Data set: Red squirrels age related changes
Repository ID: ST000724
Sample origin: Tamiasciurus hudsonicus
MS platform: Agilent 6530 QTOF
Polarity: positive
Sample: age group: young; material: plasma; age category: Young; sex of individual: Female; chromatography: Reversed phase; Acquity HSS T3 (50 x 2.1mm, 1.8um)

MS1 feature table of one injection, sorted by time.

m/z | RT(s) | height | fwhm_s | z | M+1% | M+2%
155.070 | 287 | 3.0e3 | 7 | - | - | -
245.093 | 290 | 4.1e3 | 5 | - | - | -
175.034 | 292 | 3.4e3 | 10 | - | - | -
233.060 | 292 | 2.3e3 | 11 | - | - | -
182.077 | 293 | 2.4e3 | 4 | - | - | -
251.071 | 293 | 2.4e3 | 9 | - | - | -
210.044 | 293 | 5.3e3 | 10 | - | - | -
226.017 | 293 | 3.9e3 | 9 | - | - | -
267.043 | 294 | 3.1e3 | 11 | - | - | -
242.062 | 294 | 2.9e3 | 9 | - | - | -
381.105 | 295 | 8.4e3 | 6 | 1 | 26 | -
224.029 | 295 | 3.9e3 | 6 | - | - | -
155.013 | 296 | 6.3e3 | 6 | - | - | -
162.055 | 296 | 5.1e3 | 7 | - | - | -
403.088 | 296 | 3.6e3 | 5 | 1 | 22 | -
259.041 | 296 | 2.4e3 | 7 | - | - | -
218.017 | 296 | 3.3e3 | 7 | - | - | -
397.071 | 296 | 2.9e3 | 5 | 1 | 28 | -
576.130 | 296 | 2.7e3 | 4 | - | - | -
261.130 | 297 | 1.1e4 | 5 | - | - | -
239.059 | 297 | 4.0e3 | 5 | - | - | -
239.148 | 297 | 3.1e3 | 7 | - | - | -
256.084 | 297 | 2.4e3 | 5 | - | - | -
266.139 | 298 | 6.5e3 | 6 | 1 | 22 | -
130.159 | 298 | 3.8e3 | 6 | - | - | -
213.075 | 299 | 4.6e3 | 5 | - | - | -
225.111 | 299 | 2.3e3 | 12 | - | - | -
270.098 | 300 | 1.6e4 | 5 | 1 | 15 | -
222.116 | 300 | 3.7e3 | 4 | - | - | -
366.127 | 300 | 3.1e3 | 5 | 1 | 27 | -
366.123 | 300 | 2.7e3 | 6 | - | - | -
138.055 | 301 | 3.1e3 | 5 | - | - | -
183.099 | 301 | 1.0e4 | 9 | 1 | 11 | 9
143.106 | 301 | 3.5e3 | 10 | - | - | -
246.076 | 301 | 2.5e3 | 6 | - | - | -
240.087 | 302 | 5.1e3 | 5 | - | - | -
402.203 | 302 | 3.7e3 | 5 | 1 | 23 | -
146.064 | 303 | 2.5e3 | 3 | - | - | -
228.064 | 303 | 6.1e3 | 5 | - | - | -
190.050 | 303 | 5.8e3 | 9 | - | - | -
155.068 | 303 | 3.3e3 | 5 | - | - | -
115.075 | 303 | 2.3e3 | 6 | - | - | -
159.000 | 304 | 2.4e3 | 32 | - | - | -
419.138 | 304 | 2.6e3 | 5 | 1 | 27 | -
419.140 | 305 | 2.5e3 | 5 | 1 | 28 | -
277.133 | 309 | 6.0e3 | 5 | - | - | -
275.139 | 309 | 5.3e3 | 5 | 1 | 26 | -
172.977 | 310 | 8.6e3 | 101 | - | - | -
295.129 | 310 | 7.6e3 | 7 | 1 | 22 | 7
179.073 | 310 | 2.3e3 | 6 | - | - | -
303.142 | 313 | 5.7e3 | 6 | 1 | 14 | -
398.138 | 313 | 2.8e3 | 12 | - | - | -
199.158 | 313 | 2.4e3 | 6 | 2 | 28 | -
167.013 | 314 | 2.5e3 | 26 | - | - | -
259.087 | 316 | 6.5e3 | 5 | 1 | 16 | -
305.137 | 317 | 3.1e3 | 5 | 1 | 18 | -
923.013 | 319 | 2.6e3 | 349 | - | - | -
238.108 | 320 | 2.7e3 | 5 | - | - | -
261.125 | 321 | 1.2e4 | 4 | 1 | 30 | -
192.067 | 322 | 7.2e3 | 4 | 1 | 16 | -
412.093 | 323 | 9.2e3 | 6 | 1 | 21 | 7
142.974 | 324 | 3.1e3 | 14 | - | - | -
182.993 | 324 | 4.0e3 | 2 | - | - | -
167.021 | 324 | 2.3e3 | 5 | - | - | -
227.135 | 327 | 4.5e3 | 5 | - | - | -
93.055 | 328 | 1.1e4 | 5 | 1 | 8 | -
274.083 | 328 | 4.2e3 | 5 | - | - | -
273.077 | 328 | 3.0e3 | 5 | - | - | -
65.047 | 328 | 2.7e3 | 6 | - | - | -
120.054 | 329 | 1.6e4 | 6 | - | - | -
206.058 | 329 | 5.7e3 | 6 | - | - | -
138.063 | 330 | 1.6e4 | 7 | - | - | -
225.120 | 330 | 5.8e3 | 6 | - | - | -
211.103 | 334 | 2.5e3 | 8 | - | - | -
167.021 | 335 | 2.3e3 | 16 | - | - | -
170.028 | 336 | 4.0e3 | 12 | - | - | -
69.075 | 339 | 4.1e3 | 5 | 1 | 9 | -
155.073 | 340 | 1.2e4 | 5 | 1 | 6 | -
61.012 | 340 | 5.1e3 | 5 | - | - | -
118.087 | 340 | 4.3e3 | 470 | 1 | 13 | -
203.056 | 340 | 2.3e3 | 6 | - | - | -
115.080 | 341 | 7.5e3 | 5 | - | - | -
126.982 | 341 | 3.0e3 | 4 | - | - | -
134.048 | 341 | 2.3e3 | 18 | - | - | -
159.006 | 341 | 2.3e3 | 24 | - | - | -
386.211 | 343 | 8.5e3 | 4 | 1 | 25 | -
323.077 | 346 | 9.4e3 | 7 | 1 | 18 | -
116.520 | 346 | 3.1e3 | 6 | - | - | -
137.036 | 347 | 3.5e3 | 5 | - | - | -
183.064 | 353 | 6.4e3 | 5 | - | - | -
158.005 | 354 | 4.3e3 | 195 | - | - | -
185.116 | 355 | 1.5e4 | 5 | 1 | 11 | -
127.113 | 356 | 2.6e3 | 6 | - | - | -
109.102 | 356 | 2.4e3 | 4 | - | - | -
212.091 | 356 | 3.8e3 | 7 | - | - | -
190.109 | 357 | 4.0e3 | 5 | - | - | -
199.095 | 359 | 3.3e3 | 6 | - | - | -
213.078 | 359 | 2.5e3 | 3 | - | - | -
257.101 | 364 | 1.3e4 | 5 | 1 | 13 | -
134.041 | 364 | 2.5e3 | 59 | - | - | -
185.116 | 365 | 9.5e3 | 5 | 1 | 11 | -
217.108 | 365 | 3.5e3 | 6 | 1 | 12 | -
305.158 | 367 | 8.3e3 | 5 | 1 | 15 | -
283.177 | 367 | 3.4e3 | 5 | - | - | -
199.096 | 373 | 2.3e3 | 5 | - | - | -
211.095 | 374 | 3.2e3 | 5 | - | - | -
319.165 | 377 | 4.0e3 | 5 | - | - | -
416.219 | 378 | 6.6e3 | 5 | 1 | 31 | -
222.079 | 380 | 2.3e3 | 4 | - | - | -
260.187 | 383 | 1.6e4 | 5 | 1 | 17 | -
203.140 | 387 | 7.0e3 | 4 | 1 | 12 | -
130.067 | 387 | 4.5e3 | 6 | - | - | -
136.028 | 387 | 2.9e3 | 4 | - | - | -
160.134 | 390 | 9.6e3 | 5 | 1 | 10 | -
398.140 | 390 | 3.0e3 | 16 | - | - | -
327.124 | 390 | 2.7e3 | 3 | - | - | -
385.128 | 391 | 6.1e3 | 5 | 1 | 24 | -
380.173 | 391 | 3.7e3 | 5 | 1 | 26 | -
317.140 | 391 | 3.2e3 | 6 | - | - | -
114.128 | 391 | 2.7e3 | 6 | - | - | -
171.100 | 392 | 3.7e3 | 7 | 1 | 14 | -
158.043 | 396 | 3.4e3 | 5 | - | - | -
273.085 | 397 | 7.7e3 | 5 | - | - | -
189.053 | 400 | 3.8e3 | 5 | - | - | -
107.048 | 400 | 4.8e3 | 4 | 1 | 13 | -
185.114 | 404 | 3.2e3 | 5 | - | - | -
369.132 | 405 | 6.6e3 | 5 | 1 | 21 | 7
329.140 | 405 | 5.4e3 | 5 | - | - | -
364.176 | 405 | 4.5e3 | 4 | 1 | 25 | -
311.128 | 405 | 2.7e3 | 5 | 1 | 28 | -
139.112 | 407 | 1.2e4 | 5 | 1 | 11 | -
371.240 | 407 | 2.3e3 | 4 | - | - | -
83.050 | 408 | 2.5e3 | 5 | - | - | -
216.063 | 413 | 3.8e3 | 4 | - | - | -
183.063 | 414 | 7.4e3 | 4 | - | - | -
194.080 | 414 | 3.6e3 | 6 | - | - | -
143.070 | 414 | 2.8e3 | 5 | - | - | -
126.978 | 416 | 4.1e3 | 137 | 1 | 16 | -
134.040 | 416 | 2.4e3 | 104 | - | - | -
255.128 | 418 | 6.9e3 | 5 | - | - | -
196.095 | 419 | 1.5e4 | 5 | - | - | -
174.113 | 419 | 1.0e4 | 5 | 1 | 13 | -
128.108 | 419 | 7.4e3 | 5 | - | - | -
156.102 | 419 | 3.8e3 | 5 | - | - | -
446.229 | 420 | 2.9e3 | 5 | 1 | 36 | -
216.065 | 421 | 5.2e3 | 5 | 1 | 17 | -
194.081 | 422 | 3.1e3 | 4 | - | - | -
194.113 | 422 | 2.7e3 | 3 | - | - | -
215.133 | 427 | 4.0e3 | 5 | 1 | 17 | -
344.230 | 429 | 2.7e3 | 6 | - | - | -
149.002 | 429 | 2.3e3 | 26 | - | - | -
349.185 | 429 | 9.9e3 | 4 | 1 | 14 | 5
327.202 | 429 | 3.1e3 | 5 | - | - | -
344.228 | 429 | 2.5e3 | 5 | - | - | -
194.118 | 430 | 2.3e3 | 42 | - | - | -
297.139 | 431 | 7.4e3 | 5 | 1 | 21 | -
184.993 | 433 | 2.3e3 | 6 | - | - | -
189.053 | 434 | 2.6e3 | 6 | - | - | -
123.526 | 435 | 4.0e3 | 5 | - | - | -
262.016 | 435 | 2.6e3 | 5 | - | - | -
209.116 | 440 | 2.7e3 | 6 | - | - | -
132.102 | 440 | 1.3e4 | 6 | 1 | 8 | -
86.097 | 440 | 7.4e3 | 5 | 1 | 5 | -
127.047 | 440 | 5.2e3 | 4 | - | - | -
215.126 | 446 | 6.1e3 | 5 | - | - | -
242.176 | 447 | 3.7e3 | 5 | 1 | 16 | -
184.997 | 450 | 2.3e3 | 11 | - | - | -
211.129 | 452 | 3.2e3 | 5 | - | - | -
193.089 | 453 | 3.4e3 | 5 | - | - | -
329.140 | 453 | 1.1e4 | 5 | - | - | -
215.072 | 453 | 2.4e3 | 5 | - | - | -
223.096 | 453 | 2.4e3 | 5 | - | - | -
311.129 | 454 | 5.2e3 | 5 | 1 | 27 | -
228.064 | 454 | 3.5e3 | 5 | - | - | -
182.566 | 454 | 3.2e3 | 5 | - | - | -
143.960 | 454 | 2.5e3 | 140 | - | - | -
206.082 | 455 | 6.0e3 | 5 | - | - | -
215.125 | 455 | 2.7e3 | 7 | - | - | -
186.112 | 457 | 2.3e3 | 6 | - | - | -
149.036 | 460 | 2.7e3 | 4 | - | - | -
185.001 | 462 | 2.3e3 | 6 | - | - | -
377.147 | 465 | 8.1e3 | 4 | 1 | 22 | -
147.058 | 469 | 1.6e4 | 5 | 1 | 13 | -
158.999 | 472 | 3.3e3 | 134 | - | - | -
166.087 | 472 | 3.1e3 | 6 | - | - | -
170.118 | 472 | 3.0e3 | 5 | - | - | -
230.079 | 473 | 1.1e4 | 5 | 1 | 14 | -
210.111 | 473 | 3.7e3 | 5 | - | - | -
208.097 | 473 | 1.3e4 | 5 | - | - | -
239.089 | 473 | 4.0e3 | 6 | - | - | -
162.092 | 473 | 2.7e3 | 5 | - | - | -
187.097 | 474 | 1.3e4 | 5 | - | - | -
205.107 | 474 | 3.0e3 | 4 | - | - | -
500.273 | 478 | 6.6e3 | 5 | 1 | 28 | 6
126.975 | 480 | 4.3e3 | 7 | - | - | -
319.078 | 481 | 6.0e3 | 5 | 1 | 16 | -
308.153 | 481 | 2.4e3 | 6 | - | - | -
143.957 | 482 | 2.4e3 | 3 | - | - | -
239.090 | 482 | 3.1e3 | 4 | - | - | -
371.227 | 483 | 2.6e3 | 5 | - | - | -
393.210 | 484 | 9.8e3 | 4 | 1 | 20 | -
388.257 | 484 | 3.3e3 | 2 | 1 | 20 | -
128.106 | 484 | 4.0e3 | 9 | - | - | -
388.253 | 484 | 3.2e3 | 5 | 1 | 20 | -
414.105 | 486 | 9.6e3 | 5 | 1 | 21 | -
327.106 | 486 | 3.3e3 | 11 | 1 | 18 | -
229.100 | 486 | 2.6e3 | 5 | - | - | -
143.033 | 486 | 2.5e3 | 65 | - | - | -
269.091 | 487 | 1.1e4 | 5 | 1 | 14 | -
194.117 | 487 | 3.5e3 | 32 | - | - | -
195.112 | 489 | 2.3e3 | 6 | - | - | -
425.180 | 490 | 3.1e3 | 5 | 1 | 27 | -
327.104 | 495 | 2.8e3 | 4 | - | - | -
143.960 | 497 | 2.5e3 | 23 | - | - | -
253.098 | 498 | 3.8e3 | 5 | - | - | -
275.079 | 498 | 2.3e3 | 5 | - | - | -
591.319 | 500 | 2.7e3 | 4 | 2 | 74 | -
327.106 | 501 | 4.6e3 | 20 | 1 | 16 | -
185.115 | 502 | 4.1e3 | 6 | - | - | -
226.106 | 504 | 5.2e3 | 5 | - | - | -
204.123 | 505 | 6.5e3 | 6 | - | - | -
226.104 | 505 | 4.7e3 | 6 | - | - | -
142.966 | 506 | 3.4e3 | 181 | - | - | -
184.997 | 506 | 2.4e3 | 17 | - | - | -
197.079 | 508 | 1.2e4 | 5 | - | - | -
157.086 | 508 | 4.9e3 | 5 | - | - | -
287.113 | 511 | 3.6e3 | 32 | - | - | -
184.993 | 512 | 2.5e3 | 15 | - | - | -
414.104 | 514 | 5.1e3 | 5 | 1 | 24 | -
143.960 | 515 | 2.5e3 | 17 | - | - | -
128.026 | 515 | 2.3e3 | 4 | - | - | -
130.066 | 515 | 5.7e3 | 5 | - | - | -
198.053 | 516 | 1.0e4 | 5 | 1 | 12 | -
544.196 | 517 | 8.1e3 | 3 | 1 | 39 | -
213.566 | 518 | 3.8e3 | 9 | - | - | -
429.091 | 518 | 3.2e3 | 9 | - | - | -
742.243 | 518 | 2.4e3 | 7 | 2 | 67 | -
183.069 | 519 | 4.9e3 | 8 | - | - | -
234.582 | 519 | 2.4e3 | 5 | - | - | -
385.106 | 519 | 8.7e3 | 5 | 1 | 23 | -
301.145 | 519 | 7.3e3 | 6 | 1 | 24 | -
347.150 | 519 | 6.8e3 | 5 | - | - | -
271.086 | 519 | 6.5e3 | 5 | 1 | 15 | -
747.209 | 519 | 4.6e3 | 6 | 1 | 52 | -
237.127 | 519 | 4.5e3 | 6 | - | - | -
221.132 | 519 | 4.0e3 | 6 | - | - | -
284.282 | 519 | 2.6e3 | 5 | - | - | -
299.165 | 520 | 1.2e4 | 5 | 1 | 22 | -
297.149 | 520 | 7.1e3 | 5 | 1 | 21 | -
885.334 | 520 | 5.6e3 | 4 | 2 | 101 | -
737.255 | 520 | 5.0e3 | 6 | 1 | 48 | 28
675.279 | 520 | 3.6e3 | 4 | 1 | 43 | -
361.165 | 520 | 2.6e3 | 5 | - | - | -
386.636 | 520 | 8.1e3 | 7 | 2 | 54 | -
447.075 | 520 | 3.6e3 | 8 | 1 | 30 | -
483.122 | 520 | 3.2e3 | 8 | 1 | 37 | 60
720.252 | 520 | 2.9e3 | 5 | 2 | 85 | -
783.191 | 521 | 2.3e3 | 6 | - | - | -
203.078 | 522 | 5.2e3 | 8 | - | - | -
741.243 | 522 | 3.0e3 | 8 | 2 | 87 | -
473.115 | 522 | 3.0e3 | 8 | 1 | 38 | -
234.079 | 522 | 1.0e4 | 9 | 2 | 27 | -
212.087 | 522 | 5.2e3 | 10 | - | - | -
427.091 | 522 | 8.2e3 | 8 | 1 | 24 | -
773.231 | 522 | 5.1e3 | 8 | 1 | 43 | 44
431.104 | 523 | 5.1e3 | 10 | - | - | -
211.095 | 525 | 4.9e3 | 4 | - | - | -
225.110 | 525 | 2.3e3 | 3 | - | - | -
228.064 | 526 | 5.5e3 | 5 | - | - | -
206.081 | 527 | 4.1e3 | 4 | - | - | -
131.050 | 527 | 3.9e3 | 5 | - | - | -
314.112 | 529 | 3.7e3 | 7 | - | - | -
196.545 | 530 | 3.2e3 | 4 | - | - | -
432.282 | 532 | 3.7e3 | 4 | 1 | 24 | -
437.237 | 532 | 9.0e3 | 4 | 1 | 22 | 6
415.254 | 532 | 2.9e3 | 4 | - | - | -
238.108 | 535 | 6.8e3 | 6 | - | - | -
260.091 | 535 | 4.1e3 | 5 | - | - | -
241.105 | 535 | 3.1e3 | 15 | - | - | -
238.076 | 541 | 2.3e3 | 5 | - | - | -
205.568 | 544 | 3.0e3 | 5 | 2 | 36 | -
384.166 | 545 | 1.2e4 | 5 | 1 | 22 | 7
719.304 | 545 | 1.1e4 | 4 | 1 | 44 | 15
406.149 | 545 | 5.4e3 | 4 | 1 | 23 | -
349.165 | 545 | 4.4e3 | 4 | 1 | 19 | -
433.118 | 545 | 2.6e3 | 6 | 1 | 32 | -
429.108 | 545 | 2.3e3 | 4 | 1 | 33 | 37
241.158 | 545 | 8.7e3 | 3 | 1 | 18 | -
235.088 | 545 | 6.5e3 | 5 | 2 | 32 | -
345.171 | 545 | 2.9e3 | 3 | - | - | -
226.083 | 546 | 2.8e3 | 4 | 2 | 29 | -
192.066 | 551 | 2.5e3 | 6 | - | - | -
237.109 | 557 | 2.6e3 | 4 | - | - | -
116.029 | 559 | 3.2e3 | 304 | - | - | -
184.996 | 560 | 3.1e3 | 6 | - | - | -
184.993 | 563 | 2.7e3 | 15 | - | - | -
211.096 | 563 | 2.5e3 | 6 | - | - | -
264.127 | 566 | 8.0e3 | 6 | 1 | 21 | -
427.196 | 566 | 4.0e3 | 5 | 1 | 24 | -
286.110 | 566 | 3.6e3 | 7 | - | - | -
449.179 | 566 | 2.5e3 | 5 | 1 | 28 | -
311.082 | 567 | 2.3e3 | 3 | - | - | -
184.995 | 569 | 2.9e3 | 8 | - | - | -
181.083 | 572 | 2.9e3 | 10 | - | - | -
459.280 | 575 | 2.7e3 | 4 | 1 | 24 | -
481.263 | 575 | 8.6e3 | 4 | 1 | 22 | -
476.307 | 575 | 3.2e3 | 4 | 1 | 30 | -
222.077 | 576 | 3.5e3 | 5 | - | - | -
237.111 | 577 | 3.4e3 | 6 | - | - | -
211.094 | 579 | 2.4e3 | 5 | - | - | -
184.998 | 581 | 2.7e3 | 5 | - | - | -
210.111 | 583 | 4.8e3 | 6 | - | - | -
188.128 | 583 | 2.4e3 | 5 | - | - | -
184.994 | 586 | 3.2e3 | 9 | - | - | -
232.096 | 587 | 2.7e3 | 5 | - | - | -
184.998 | 589 | 2.7e3 | 4 | - | - | -
335.183 | 593 | 4.6e3 | 5 | 1 | 19 | -
156.102 | 596 | 2.7e3 | 5 | - | - | -
210.111 | 596 | 1.3e4 | 6 | 1 | 14 | -
188.128 | 597 | 6.1e3 | 6 | - | - | -
184.994 | 598 | 2.9e3 | 16 | - | - | -
184.991 | 603 | 3.2e3 | 6 | - | - | -
149.003 | 603 | 2.9e3 | 145 | - | - | -
134.040 | 603 | 2.3e3 | 100 | - | - | -
564.310 | 608 | 4.4e3 | 5 | 1 | 35 | -
184.998 | 609 | 3.0e3 | 3 | - | - | -
199.094 | 612 | 2.5e3 | 6 | - | - | -
525.289 | 613 | 6.3e3 | 4 | 1 | 29 | -
220.062 | 613 | 4.8e3 | 5 | 1 | 16 | -
184.993 | 613 | 3.1e3 | 9 | - | - | -
520.332 | 613 | 2.8e3 | 4 | 1 | 30 | -
107.071 | 614 | 5.2e3 | 5 | - | - | -
89.060 | 615 | 2.4e3 | 5 | - | - | -
128.987 | 616 | 2.9e3 | 100 | - | - | -
143.070 | 617 | 5.9e3 | 5 | - | - | -
175.097 | 617 | 5.7e3 | 5 | 1 | 13 | -
220.137 | 617 | 5.0e3 | 6 | - | - | -
184.996 | 620 | 3.2e3 | 12 | - | - | -
250.147 | 621 | 2.4e3 | 7 | - | - | -
131.107 | 623 | 2.5e3 | 5 | - | - | -
207.159 | 624 | 5.5e3 | 5 | - | - | -
164.107 | 625 | 6.7e3 | 5 | - | - | -
186.090 | 626 | 3.8e3 | 5 | - | - | -
184.991 | 626 | 3.2e3 | 9 | - | - | -
126.087 | 627 | 2.5e3 | 44 | - | - | -
229.142 | 632 | 1.6e4 | 5 | 1 | 11 | 3
207.159 | 632 | 4.5e3 | 5 | - | - | -
131.108 | 633 | 2.3e3 | 5 | - | - | -
184.995 | 634 | 3.6e3 | 4 | - | - | -
184.992 | 638 | 3.4e3 | 9 | - | - | -
126.087 | 639 | 2.3e3 | 10 | - | - | -
250.147 | 645 | 3.8e3 | 6 | - | - | -
304.123 | 645 | 2.6e3 | 6 | - | - | -
286.112 | 645 | 2.6e3 | 4 | - | - | -
569.315 | 648 | 5.3e3 | 4 | 1 | 26 | -
233.079 | 649 | 6.9e3 | 6 | 1 | 14 | -
179.104 | 650 | 8.4e3 | 5 | 1 | 12 | -
285.096 | 650 | 1.0e4 | 5 | - | - | -
83.050 | 650 | 3.5e3 | 5 | - | - | -
392.703 | 651 | 1.1e4 | 5 | 2 | 53 | -
171.149 | 651 | 4.3e3 | 5 | - | - | -
337.127 | 652 | 8.3e3 | 5 | 1 | 15 | -
184.994 | 652 | 3.6e3 | 16 | - | - | -
297.134 | 652 | 3.0e3 | 5 | 1 | 23 | -
315.144 | 653 | 7.2e3 | 5 | 1 | 19 | -
247.095 | 653 | 6.7e3 | 5 | 1 | 13 | -
237.116 | 657 | 2.5e3 | 5 | - | - | -
125.096 | 657 | 3.0e3 | 5 | - | - | -
134.547 | 657 | 2.9e3 | 6 | - | - | -
185.117 | 658 | 6.0e3 | 5 | 1 | 12 | -
189.112 | 658 | 3.9e3 | 5 | 1 | 17 | -
206.139 | 658 | 2.7e3 | 5 | - | - | -
227.062 | 659 | 2.3e3 | 5 | - | - | -
126.087 | 659 | 2.4e3 | 16 | - | - | -
222.113 | 660 | 2.7e3 | 5 | - | - | -
246.022 | 663 | 3.1e3 | 6 | - | - | -
189.023 | 663 | 2.8e3 | 6 | - | - | -
184.991 | 664 | 3.4e3 | 8 | - | - | -
323.150 | 668 | 3.8e3 | 5 | 1 | 23 | 14
345.132 | 668 | 2.3e3 | 5 | - | - | -
218.140 | 669 | 3.4e3 | 8 | - | - | -
224.105 | 669 | 3.2e3 | 4 | - | - | -
201.112 | 670 | 8.6e3 | 8 | - | - | -
184.994 | 672 | 3.4e3 | 7 | - | - | -
237.111 | 675 | 3.9e3 | 7 | 1 | 17 | -
209.094 | 675 | 4.3e3 | 5 | - | - | -
143.960 | 675 | 4.1e3 | 157 | - | - | -
126.087 | 676 | 2.4e3 | 10 | - | - | -
227.126 | 677 | 5.7e3 | 8 | 1 | 13 | -
155.107 | 677 | 2.7e3 | 9 | - | - | -
195.098 | 677 | 4.8e3 | 7 | - | - | -
504.255 | 678 | 2.3e3 | 5 | 1 | 36 | -
184.991 | 679 | 3.8e3 | 7 | - | - | -
217.048 | 679 | 1.5e4 | 5 | 1 | 12 | -
163.040 | 679 | 6.6e3 | 5 | - | - | -
385.149 | 681 | 4.1e3 | 4 | 1 | 21 | -
184.990 | 686 | 3.6e3 | 5 | - | - | -
229.141 | 691 | 4.5e3 | 5 | 1 | 15 | -
922.010 | 692 | 1.1e4 | 1287 | - | - | -
184.993 | 695 | 3.8e3 | 17 | - | - | -
